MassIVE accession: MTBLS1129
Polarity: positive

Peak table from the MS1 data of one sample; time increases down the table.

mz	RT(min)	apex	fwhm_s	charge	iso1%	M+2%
431.535	2.17	6.0e3	2	3	62	-
243.133	2.18	2.8e4	2	1	13	-
255.942	2.18	1.1e4	6	-	-	-
305.523	2.18	1.1e4	2	3	64	-
457.772	2.18	9.8e3	2	2	55	-
548.804	2.18	9.0e3	2	1	29	-
218.151	2.18	6.6e3	44	-	-	-
366.877	2.18	6.2e3	2	-	-	-
378.857	2.18	5.9e3	2	-	-	-
356.194	2.18	5.2e3	2	-	-	-
272.169	2.18	1.6e4	2	1	15	-
298.042	2.18	6.5e3	12	-	-	-
442.276	2.18	5.7e3	2	-	-	-
408.882	2.19	9.9e3	2	-	-	-
272.933	2.19	6.7e3	12	-	-	-
232.930	2.19	5.7e3	4	-	-	-
128.019	2.19	1.5e4	44	-	-	-
273.955	2.19	8.3e3	42	-	-	-
306.146	2.19	6.3e3	2	-	-	-
207.111	2.20	2.4e4	2	1	12	-
337.185	2.20	8.9e3	2	3	57	-
341.780	2.20	1.6e4	2	-	-	-
426.970	2.20	1.4e4	2	2	50	-
340.186	2.20	7.0e3	1	-	-	-
505.258	2.20	5.6e3	2	-	-	-
253.128	2.21	2.7e4	2	-	-	-
427.221	2.21	1.4e4	2	1	24	-
341.979	2.21	1.2e4	2	-	-	-
288.191	2.21	9.9e3	2	-	-	-
516.762	2.21	9.0e3	2	1	25	-
339.987	2.21	8.3e3	2	-	-	-
342.181	2.21	7.3e3	2	-	-	-
424.736	2.21	6.9e3	2	-	-	-
364.716	2.21	5.4e3	2	-	-	-
200.603	2.21	2.8e4	2	2	22	-
543.273	2.21	8.4e3	2	-	-	-
408.932	2.21	6.5e3	2	-	-	-
403.889	2.21	5.6e3	2	-	-	-
409.185	2.21	5.2e3	2	-	-	-
402.189	2.22	3.1e4	2	2	41	-
400.197	2.22	2.9e4	2	-	-	-
120.080	2.22	2.9e4	2	1	10	-
316.145	2.22	2.8e4	2	-	-	-
203.067	2.22	2.2e4	2	-	-	-
386.703	2.22	1.5e4	2	-	-	-
429.241	2.22	1.5e4	2	3	60	-
132.102	2.22	1.4e4	2	-	-	-
594.325	2.22	1.2e4	2	-	-	-
254.135	2.22	9.4e3	2	-	-	-
446.738	2.22	7.8e3	3	-	-	-
195.564	2.22	7.8e3	2	-	-	-
447.263	2.22	7.2e3	2	1	30	-
637.287	2.22	2.0e4	2	1	35	-
615.312	2.22	1.5e4	2	1	36	-
186.558	2.22	8.7e3	2	-	-	-
417.248	2.22	7.6e3	2	-	-	-
604.294	2.22	6.7e3	2	-	-	-
488.285	2.22	6.3e3	2	-	-	-
247.128	2.22	6.3e3	3	-	-	-
349.208	2.22	6.0e3	2	-	-	-
321.625	2.22	5.3e3	2	-	-	-
767.357	2.23	3.3e4	2	1	33	-
388.153	2.23	2.8e4	2	2	35	-
395.171	2.23	2.8e4	2	2	45	-
751.388	2.23	2.6e4	2	1	34	-
392.167	2.23	2.3e4	2	-	-	-
359.262	2.23	1.8e4	2	1	18	-
261.785	2.23	1.5e4	2	-	-	-
729.689	2.23	1.5e4	1	-	-	-
269.106	2.23	1.1e4	3	-	-	-
492.230	2.23	9.9e3	3	2	36	-
745.381	2.23	9.3e3	2	-	-	-
325.641	2.23	8.3e3	3	-	-	-
411.142	2.23	7.9e3	2	-	-	-
499.246	2.23	7.1e3	3	-	-	-
732.349	2.23	6.2e3	2	1	42	-
316.642	2.23	6.0e3	2	-	-	-
444.157	2.23	5.5e3	3	-	-	-
334.652	2.23	3.1e4	2	-	-	-
517.493	2.23	3.1e4	2	-	-	-
403.158	2.23	2.6e4	2	2	37	-
328.157	2.23	2.1e4	2	3	38	-
300.123	2.23	2.0e4	2	-	-	-
449.676	2.23	1.6e4	2	2	39	-
471.219	2.23	1.4e4	2	2	43	-
384.384	2.23	1.2e4	2	-	-	-
483.745	2.23	1.0e4	2	2	49	-
259.104	2.23	9.5e3	2	3	44	-
452.143	2.23	8.8e3	2	-	-	-
375.177	2.23	7.9e3	2	-	-	-
375.677	2.23	7.8e3	2	-	-	-
789.343	2.23	7.6e3	2	-	-	-
391.668	2.23	7.5e3	2	-	-	-
441.693	2.23	7.4e3	2	2	74	-
860.394	2.23	6.5e3	2	1	46	-
510.699	2.23	6.2e3	2	2	50	-
311.130	2.23	5.8e3	2	-	-	-
607.757	2.24	1.8e4	2	-	-	-
661.239	2.24	1.8e4	2	1	27	-
227.174	2.24	9.4e3	2	-	-	-
629.745	2.24	8.4e3	2	-	-	-
613.774	2.24	5.6e3	2	-	-	-
293.121	2.24	5.5e3	2	-	-	-
546.787	2.24	5.1e3	2	-	-	-
405.512	2.25	2.8e4	2	3	55	-
332.216	2.25	2.4e4	3	-	-	-
599.770	2.25	1.7e4	2	-	-	-
618.746	2.25	1.6e4	2	2	60	-
664.246	2.25	8.3e3	2	-	-	-
424.699	2.25	6.4e3	2	-	-	-
277.107	2.26	1.4e4	2	-	-	-
436.743	2.26	1.4e4	2	-	-	-
416.526	2.26	1.2e4	2	3	66	-
327.598	2.26	9.2e3	2	-	-	-
190.751	2.26	8.5e3	2	3	34	-
210.059	2.26	5.1e3	3	-	-	-
303.161	2.26	3.2e4	2	-	-	-
605.310	2.26	2.7e4	2	2	60	-
143.081	2.26	2.3e4	2	-	-	-
512.916	2.26	1.7e4	2	3	83	-
597.326	2.26	1.6e4	2	2	60	-
624.283	2.26	1.6e4	2	2	62	-
115.086	2.26	1.3e4	2	-	-	-
779.859	2.26	1.2e4	2	2	76	-
466.217	2.26	1.1e4	2	-	-	-
616.297	2.26	1.0e4	2	2	54	-
185.021	2.26	9.7e3	3	-	-	-
398.548	2.26	9.0e3	2	3	62	-
277.631	2.26	8.8e3	2	-	-	-
768.868	2.26	7.1e3	2	2	78	-
385.560	2.26	6.1e3	2	-	-	-
368.217	2.26	6.0e3	3	-	-	-
130.064	2.26	6.0e3	1	-	-	-
655.211	2.26	5.9e3	2	-	-	-
204.136	2.26	5.5e3	3	-	-	-
336.093	2.26	5.3e3	1	-	-	-
229.155	2.27	2.3e4	2	-	-	-
570.230	2.27	1.5e4	2	-	-	-
309.698	2.27	7.3e3	2	-	-	-
270.191	2.27	6.8e3	2	-	-	-
303.666	2.27	6.3e3	3	-	-	-
470.231	2.27	3.5e4	2	3	73	-
487.324	2.27	3.0e4	2	-	-	-
451.265	2.27	2.7e4	2	1	23	-
502.252	2.27	2.7e4	2	-	-	-
716.329	2.27	2.6e4	2	2	46	-
704.839	2.27	2.1e4	2	2	61	-
487.748	2.27	1.6e4	2	2	52	-
405.197	2.27	1.4e4	2	-	-	-
432.716	2.27	1.1e4	2	-	-	-
476.980	2.27	1.1e4	1	-	-	-
212.141	2.27	1.1e4	3	-	-	-
387.186	2.27	1.0e4	2	-	-	-
398.274	2.27	9.8e3	2	-	-	-
226.138	2.27	9.8e3	2	-	-	-
303.835	2.27	9.3e3	2	3	62	-
263.138	2.27	9.2e3	2	-	-	-
380.228	2.27	8.3e3	2	-	-	-
514.706	2.27	8.2e3	1	2	51	-
952.502	2.27	7.9e3	2	1	50	-
414.169	2.27	6.6e3	3	-	-	-
506.723	2.27	6.1e3	2	2	69	-
509.305	2.27	6.1e3	2	-	-	-
276.154	2.27	5.8e3	2	-	-	-
723.812	2.27	5.7e3	2	-	-	-
510.268	2.27	5.3e3	2	-	-	-
328.797	2.27	5.3e3	1	3	61	-
251.629	2.28	2.9e4	2	2	25	-
326.430	2.28	2.4e4	2	-	-	-
726.820	2.28	1.4e4	2	2	73	-
531.289	2.28	1.0e4	2	-	-	-
337.840	2.28	6.7e3	1	-	-	-
503.249	2.28	5.8e3	2	-	-	-
510.518	2.28	5.4e3	2	-	-	-
350.214	2.28	5.4e3	2	-	-	-
291.101	2.28	2.2e4	2	-	-	-
434.902	2.28	1.9e4	2	3	58	-
555.792	2.28	1.8e4	2	2	54	-
181.072	2.28	1.6e4	2	-	-	-
326.682	2.28	1.6e4	2	-	-	-
290.170	2.28	1.0e4	2	-	-	-
443.261	2.28	9.7e3	2	-	-	-
724.320	2.28	8.5e3	3	1	31	-
370.866	2.28	8.5e3	2	3	58	-
484.888	2.28	8.0e3	2	3	79	-
476.235	2.28	6.6e3	2	-	-	-
313.081	2.28	6.3e3	2	-	-	-
166.086	2.28	5.7e3	2	-	-	-
159.076	2.28	5.7e3	2	-	-	-
366.524	2.29	2.5e4	2	3	37	-
557.785	2.29	2.2e4	2	2	51	-
207.112	2.29	2.1e4	3	1	12	-
308.197	2.29	1.2e4	2	2	38	-
341.689	2.29	1.1e4	6	-	-	-
290.174	2.29	9.7e3	3	-	-	-
702.341	2.29	8.2e3	2	1	29	-
543.954	2.29	5.9e3	2	-	-	-
338.205	2.29	5.2e3	2	2	47	-
235.109	2.29	2.1e4	4	-	-	-
240.108	2.29	1.8e4	4	-	-	-
351.669	2.29	6.7e3	3	-	-	-
427.903	2.29	5.9e3	2	-	-	-
523.272	2.30	3.3e4	2	3	77	-
314.770	2.30	1.8e4	2	-	-	-
136.062	2.30	1.7e4	2	-	-	-
402.196	2.30	1.3e4	1	-	-	-
393.458	2.30	1.1e4	2	-	-	-
255.945	2.30	9.4e3	4	-	-	-
411.419	2.30	8.0e3	2	-	-	-
320.077	2.30	7.9e3	3	-	-	-
536.257	2.30	7.2e3	2	-	-	-
411.218	2.30	6.6e3	2	-	-	-
362.709	2.30	6.6e3	2	-	-	-
272.936	2.30	6.0e3	3	-	-	-
398.210	2.30	5.4e3	1	-	-	-
232.930	2.30	5.3e3	4	-	-	-
396.889	2.30	1.5e4	2	3	66	-
402.444	2.30	1.2e4	2	-	-	-
474.253	2.30	8.2e3	2	3	63	-
239.149	2.30	7.6e3	3	-	-	-
185.024	2.30	5.8e3	8	-	-	-
231.907	2.30	5.3e3	9	-	-	-
314.970	2.30	5.2e3	2	-	-	-
345.151	2.31	2.5e4	2	-	-	-
361.891	2.31	1.6e4	3	3	56	-
297.918	2.31	1.5e4	2	2	21	-
428.232	2.31	1.0e4	2	3	66	-
347.692	2.31	8.1e3	2	-	-	-
559.295	2.31	5.9e3	2	-	-	-
566.257	2.31	1.7e4	2	2	54	-
641.830	2.31	9.8e3	2	2	67	-
375.191	2.31	9.1e3	2	-	-	-
239.966	2.31	6.3e3	28	-	-	-
325.529	2.32	2.0e4	2	-	-	-
334.158	2.32	1.8e4	3	2	31	-
325.868	2.32	1.2e4	2	-	-	-
537.786	2.32	1.2e4	2	2	54	-
424.834	2.32	8.5e3	2	-	-	-
291.837	2.32	6.1e3	2	3	85	-
346.858	2.32	5.6e3	2	-	-	-
470.223	2.32	5.6e3	3	-	-	-
217.083	2.32	2.8e4	2	-	-	-
673.321	2.32	1.7e4	2	1	38	-
651.341	2.32	1.3e4	2	1	29	-
439.725	2.32	9.5e3	2	2	34	-
530.793	2.32	8.9e3	2	-	-	-
530.538	2.32	6.8e3	2	-	-	-
449.687	2.32	6.6e3	2	2	63	-
202.571	2.32	6.4e3	2	-	-	-
346.221	2.33	1.1e4	2	-	-	-
401.254	2.33	8.6e3	2	3	60	-
243.685	2.33	8.5e3	2	-	-	-
193.567	2.33	7.1e3	2	-	-	-
370.160	2.33	5.8e3	2	-	-	-
205.097	2.33	3.4e4	2	1	11	-
159.092	2.33	1.9e4	2	-	-	-
431.713	2.33	6.2e3	2	-	-	-
243.044	2.33	5.8e3	2	-	-	-
170.060	2.34	3.1e4	2	1	11	-
117.058	2.34	1.8e4	2	-	-	-
115.054	2.34	1.6e4	2	1	14	-
132.081	2.34	1.6e4	2	-	-	-
289.049	2.34	1.2e4	2	-	-	-
438.585	2.34	1.1e4	2	3	67	-
188.318	2.34	1.1e4	1	-	-	-
130.065	2.34	1.1e4	2	-	-	-
142.065	2.34	9.9e3	2	-	-	-
227.078	2.34	9.6e3	3	-	-	-
145.084	2.34	7.5e3	2	-	-	-
329.194	2.34	7.3e3	2	1	20	-
306.039	2.34	5.8e3	2	-	-	-
253.128	2.34	9.7e3	3	-	-	-
400.195	2.34	9.7e3	2	-	-	-
815.328	2.34	6.4e3	1	-	-	-
621.855	2.35	5.2e3	2	-	-	-
414.908	2.35	2.4e4	2	3	67	-
506.751	2.35	2.1e4	2	2	64	-
498.765	2.35	1.2e4	2	2	50	-
279.092	2.35	8.3e3	20	-	-	-
290.810	2.35	6.6e3	2	-	-	-
424.717	2.35	6.3e3	2	2	34	-
454.176	2.35	6.1e3	2	-	-	-
318.167	2.35	5.3e3	3	-	-	-
520.749	2.36	2.7e4	2	2	54	-
338.169	2.36	2.6e4	2	3	60	-
435.205	2.36	1.9e4	2	2	39	-
517.740	2.36	1.3e4	2	2	53	-
394.214	2.36	1.3e4	2	3	65	-
509.753	2.36	1.3e4	3	2	52	-
319.848	2.36	8.2e3	2	-	-	-
996.518	2.36	8.1e3	2	1	47	-
380.229	2.36	8.0e3	2	2	48	-
831.454	2.36	7.9e3	2	1	39	-
974.534	2.36	7.6e3	2	1	49	-
560.226	2.36	7.4e3	2	2	43	-
590.813	2.36	6.9e3	2	2	65	-
338.831	2.36	6.7e3	2	-	-	-
237.125	2.36	6.7e3	2	-	-	-
417.246	2.36	6.5e3	3	-	-	-
437.751	2.36	6.5e3	4	-	-	-
284.799	2.36	6.5e3	2	-	-	-
708.360	2.36	6.0e3	2	2	51	-
427.221	2.36	5.4e3	2	-	-	-
699.400	2.36	5.3e3	2	-	-	-
708.611	2.36	5.3e3	2	-	-	-
350.821	2.36	5.2e3	2	-	-	-
398.719	2.36	5.1e3	2	-	-	-
598.355	2.36	5.1e3	2	-	-	-
487.263	2.37	1.4e4	2	-	-	-
352.198	2.37	6.3e3	1	3	43	-
512.770	2.37	5.2e3	2	2	58	-
543.260	2.37	1.0e4	2	2	52	-
430.242	2.37	8.9e3	2	3	77	-
410.226	2.37	6.9e3	2	-	-	-
272.933	2.37	6.6e3	8	-	-	-
255.945	2.38	1.1e4	3	-	-	-
577.263	2.38	7.9e3	1	-	-	-
441.332	2.38	5.7e3	2	-	-	-
304.187	2.38	2.5e4	2	-	-	-
114.092	2.38	1.9e4	2	-	-	-
431.040	2.38	1.2e4	2	-	-	-
173.092	2.38	8.8e3	2	-	-	-
538.542	2.39	1.7e4	2	-	-	-
490.605	2.39	1.6e4	2	-	-	-
372.218	2.39	1.3e4	2	2	41	-
410.711	2.39	1.2e4	2	-	-	-
538.296	2.39	1.2e4	1	-	-	-
430.837	2.39	1.1e4	2	-	-	-
431.236	2.39	1.1e4	2	-	-	-
401.721	2.39	1.1e4	2	-	-	-
538.789	2.39	1.0e4	2	-	-	-
281.113	2.39	5.2e3	3	-	-	-
539.040	2.39	5.2e3	2	-	-	-
401.471	2.39	3.0e4	2	-	-	-
371.627	2.39	2.5e4	2	-	-	-
704.299	2.39	2.4e4	2	-	-	-
490.276	2.39	2.1e4	2	3	69	-
546.939	2.39	1.9e4	2	3	87	-
410.455	2.39	1.6e4	2	2	39	-
417.888	2.39	1.5e4	2	-	-	-
364.615	2.39	1.3e4	2	-	-	-
800.924	2.39	1.3e4	2	2	90	-
480.940	2.39	8.4e3	2	-	-	-
528.615	2.39	7.8e3	2	-	-	-
541.613	2.39	5.6e3	2	-	-	-
559.586	2.39	5.4e3	2	-	-	-
245.093	2.40	1.6e4	2	-	-	-
690.273	2.40	1.4e4	2	-	-	-
396.962	2.40	7.5e3	3	-	-	-
626.331	2.40	7.2e3	2	2	69	-
629.325	2.40	5.5e3	3	-	-	-
437.259	2.40	2.5e4	2	2	43	-
573.309	2.40	1.9e4	1	2	60	-
370.208	2.40	8.9e3	2	-	-	-
459.245	2.40	5.2e3	2	-	-	-
450.848	2.41	2.2e4	2	-	-	-
563.307	2.41	1.5e4	2	-	-	-
563.057	2.41	1.4e4	2	2	82	-
482.263	2.41	8.1e3	3	-	-	-
482.507	2.41	7.4e3	2	-	-	-
237.134	2.41	6.1e3	2	-	-	-
435.232	2.41	5.7e3	2	-	-	-
232.927	2.41	5.5e3	2	-	-	-
346.223	2.41	5.1e3	2	-	-	-
368.227	2.42	3.4e4	2	1	18	-
269.160	2.42	2.9e4	2	-	-	-
451.048	2.42	1.6e4	2	-	-	-
655.849	2.42	1.5e4	2	2	73	-
332.171	2.42	1.4e4	2	-	-	-
184.618	2.42	1.4e4	2	-	-	-
359.212	2.42	1.3e4	2	-	-	-
596.323	2.42	1.2e4	2	2	76	-
350.207	2.42	1.2e4	2	2	44	-
378.185	2.42	9.5e3	2	2	41	-
598.355	2.42	8.8e3	2	1	32	-
451.247	2.42	7.8e3	3	-	-	-
453.725	2.42	5.3e3	2	-	-	-
674.824	2.42	5.2e3	2	2	65	-
443.224	2.42	3.1e4	2	-	-	-
437.569	2.42	2.3e4	2	3	80	-
524.793	2.42	2.2e4	2	1	18	-
337.692	2.42	1.5e4	2	-	-	-
663.332	2.42	1.4e4	2	2	71	-
455.211	2.42	1.4e4	2	3	71	-
341.661	2.42	1.2e4	2	-	-	-
337.946	2.42	1.1e4	1	-	-	-
449.920	2.42	1.0e4	3	-	-	-
450.222	2.42	9.7e3	2	-	-	-
341.910	2.42	8.6e3	2	-	-	-
362.849	2.42	8.0e3	2	-	-	-
443.560	2.42	7.9e3	2	-	-	-
273.657	2.42	7.5e3	2	-	-	-
467.826	2.42	6.9e3	2	-	-	-
448.572	2.42	6.8e3	1	-	-	-
344.859	2.42	6.5e3	2	-	-	-
468.025	2.42	5.9e3	2	-	-	-
543.767	2.42	5.9e3	2	2	59	-
385.530	2.42	5.8e3	2	3	55	-
320.135	2.42	5.3e3	3	2	42	-
397.236	2.42	5.1e3	2	-	-	-
